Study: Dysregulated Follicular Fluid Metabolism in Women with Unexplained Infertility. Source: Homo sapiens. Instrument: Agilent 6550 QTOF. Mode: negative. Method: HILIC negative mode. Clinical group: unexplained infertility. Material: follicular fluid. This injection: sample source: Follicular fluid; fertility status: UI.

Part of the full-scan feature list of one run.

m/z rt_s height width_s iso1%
965.046 370 1.5e3 29 69
857.034 370 1.4e3 44 -
897.038 370 1.4e3 33 86
835.033 370 1.3e3 36 79
942.041 370 1.3e3 35 -
939.044 370 1.2e3 28 -
848.036 370 1.2e3 30 -
874.040 370 1.2e3 34 -
811.031 370 1.1e3 31 -
860.040 370 1.1e3 32 -
986.049 370 1.1e3 39 -
791.027 370 1.1e3 40 81
988.048 370 1.1e3 31 -
798.029 370 1.1e3 49 -
751.031 370 1.1e3 38 -
821.033 370 1.1e3 34 -
852.037 370 1.0e3 32 -
830.022 370 1.0e3 27 -
707.028 370 9.9e2 38 -
775.031 370 9.8e2 43 -
736.028 370 9.8e2 25 -
790.031 370 9.6e2 27 -
784.036 370 9.6e2 21 -
673.020 370 9.4e2 50 -
661.025 370 9.1e2 32 -
725.030 370 9.0e2 37 -
685.026 370 8.8e2 25 -
742.028 370 7.3e2 37 -
569.014 370 6.8e2 28 -
555.012 370 6.5e2 26 -
945.041 373 1.5e3 34 66
875.039 373 1.4e3 36 76
955.041 373 1.4e3 35 80
961.045 373 1.4e3 36 79
949.042 373 1.3e3 35 79
895.041 373 1.3e3 19 -
983.045 373 1.3e3 35 -
973.047 373 1.3e3 28 -
911.039 373 1.3e3 47 85
941.042 373 1.3e3 36 -
929.047 373 1.2e3 31 94
908.046 373 1.2e3 25 -
914.034 373 1.2e3 32 -
855.040 373 1.2e3 20 77
843.032 373 1.2e3 28 -
767.026 373 1.2e3 49 -
915.036 373 1.2e3 31 -
990.053 373 1.1e3 27 -
862.040 373 1.1e3 28 -
831.038 373 1.1e3 36 -
834.036 373 1.1e3 26 -
854.043 373 1.1e3 26 -
170.989 373 1.1e3 37 -
748.035 373 1.1e3 27 -
828.040 373 1.1e3 28 -
873.038 373 1.1e3 43 -
830.034 373 1.1e3 30 -
886.035 373 1.0e3 25 -
878.041 373 1.0e3 24 -
872.037 373 1.0e3 34 -
924.043 373 1.0e3 40 -
842.036 373 1.0e3 43 -
928.033 373 1.0e3 26 -
822.039 373 9.9e2 30 -
651.017 373 9.7e2 26 -
681.029 373 8.9e2 16 -
695.026 373 8.9e2 32 -
631.021 373 8.5e2 10 -
749.027 373 8.5e2 50 -
683.024 373 8.1e2 30 -
730.025 373 7.9e2 29 -
750.033 373 7.6e2 32 -
647.019 373 7.5e2 21 -
119.031 373 7.1e2 15 -
929.033 375 1.5e3 26 80
953.040 375 1.4e3 32 -
887.041 375 1.4e3 26 66
858.037 375 1.4e3 17 -
238.976 375 1.3e3 20 -
925.041 375 1.3e3 30 88
804.038 375 1.3e3 27 -
894.041 375 1.3e3 26 -
977.042 375 1.2e3 36 -
865.034 375 1.2e3 31 87
769.027 375 1.1e3 33 74
759.026 375 1.1e3 17 -
808.035 375 1.1e3 39 -
305.025 375 1.1e3 33 -
886.048 375 1.1e3 19 -
975.039 375 1.1e3 17 -
785.024 375 1.1e3 23 -
882.037 375 1.1e3 34 -
880.043 375 1.0e3 33 -
938.048 375 1.0e3 31 -
760.034 375 1.0e3 34 -
900.043 375 1.0e3 13 -
855.031 375 1.0e3 21 -
780.033 375 9.8e2 32 -
772.032 375 9.8e2 35 -
918.045 375 9.7e2 34 -
996.053 375 9.3e2 28 -
665.019 375 9.3e2 28 -
766.033 375 9.2e2 25 -
699.021 375 8.9e2 34 -
697.024 375 8.7e2 37 -
740.025 375 8.3e2 20 -
726.033 375 7.9e2 36 -
399.000 375 7.2e2 16 -
154.993 375 7.2e2 25 -
318.997 375 6.8e2 19 -
847.032 376 1.3e3 36 -
795.027 376 1.3e3 41 67
919.039 376 1.3e3 31 -
813.031 376 1.2e3 41 79
753.022 376 1.2e3 20 -
839.035 376 1.2e3 40 -
823.028 376 1.2e3 37 -
850.034 376 1.0e3 34 -
773.028 376 9.8e2 49 -
914.049 376 9.4e2 20 -
721.030 376 9.0e2 44 -
263.102 379 1.7e3 12 -
321.059 379 1.3e3 29 -
817.031 379 1.0e3 45 -
319.087 382 1.7e3 16 -
402.140 382 1.5e3 19 -
431.166 382 1.1e3 102 -
473.175 382 1.1e3 24 -
179.052 382 9.1e2 24 -
390.122 385 1.5e3 111 -
319.001 385 1.1e3 25 -
334.138 385 1.1e3 14 -
502.204 385 9.6e2 66 -
517.312 385 7.8e2 15 -
545.343 387 1.4e3 24 -
309.078 387 1.4e3 98 -
236.985 387 1.3e3 69 -
471.270 387 1.0e3 50 -
289.064 387 1.0e3 31 -
558.194 387 9.0e2 76 -
963.033 387 7.6e2 23 -
203.052 390 1.2e3 87 -
601.519 390 1.0e3 161 -
499.300 390 1.0e3 28 -
187.021 390 8.8e2 35 -
425.086 390 7.4e2 23 -
644.279 390 7.0e2 18 -
919.024 390 6.2e2 66 -
630.345 390 6.0e2 20 -
445.178 390 5.6e2 21 -
803.022 390 5.1e2 41 -
411.071 393 1.6e3 36 -
530.200 393 1.5e3 36 -
493.093 393 1.4e3 30 -
135.892 393 1.3e3 239 -
573.488 393 1.3e3 168 -
141.064 393 9.3e2 20 -
371.022 393 9.2e2 26 -
353.068 393 8.7e2 62 -
108.043 393 7.9e2 99 -
471.163 393 7.0e2 28 -
488.221 393 6.9e2 13 -
630.299 393 6.4e2 13 -
573.274 393 6.2e2 18 -
481.060 393 6.0e2 23 -
795.019 393 6.0e2 23 -
187.068 393 5.9e2 26 -
967.038 393 5.6e2 126 -
550.321 393 5.2e2 15 -
205.031 395 1.6e3 146 -
577.350 395 1.4e3 49 -
109.027 395 1.4e3 165 -
497.245 395 1.4e3 52 -
137.031 395 1.3e3 34 -
359.063 395 1.3e3 29 -
171.828 395 9.0e2 138 -
465.059 395 8.8e2 23 -
602.311 395 7.9e2 55 -
377.011 395 7.8e2 21 -
191.015 395 7.2e2 46 -
309.006 395 6.4e2 28 -
618.068 395 5.2e2 17 -
166.013 395 4.6e2 23 -
867.047 395 4.5e2 15 -
234.000 398 1.6e3 94 -
474.208 398 1.2e3 28 -
389.116 398 1.1e3 18 -
165.016 398 1.0e3 226 -
291.041 398 8.7e2 26 -
573.242 398 8.4e2 23 -
275.048 398 7.9e2 20 -
559.258 398 7.5e2 26 -
891.035 398 5.8e2 20 -
602.523 398 5.4e2 33 -
887.022 398 5.3e2 23 -
500.235 398 4.9e2 13 -
402.134 400 9.8e2 66 -
173.042 400 9.5e2 143 -
361.093 400 9.5e2 30 -
405.174 400 9.2e2 31 -
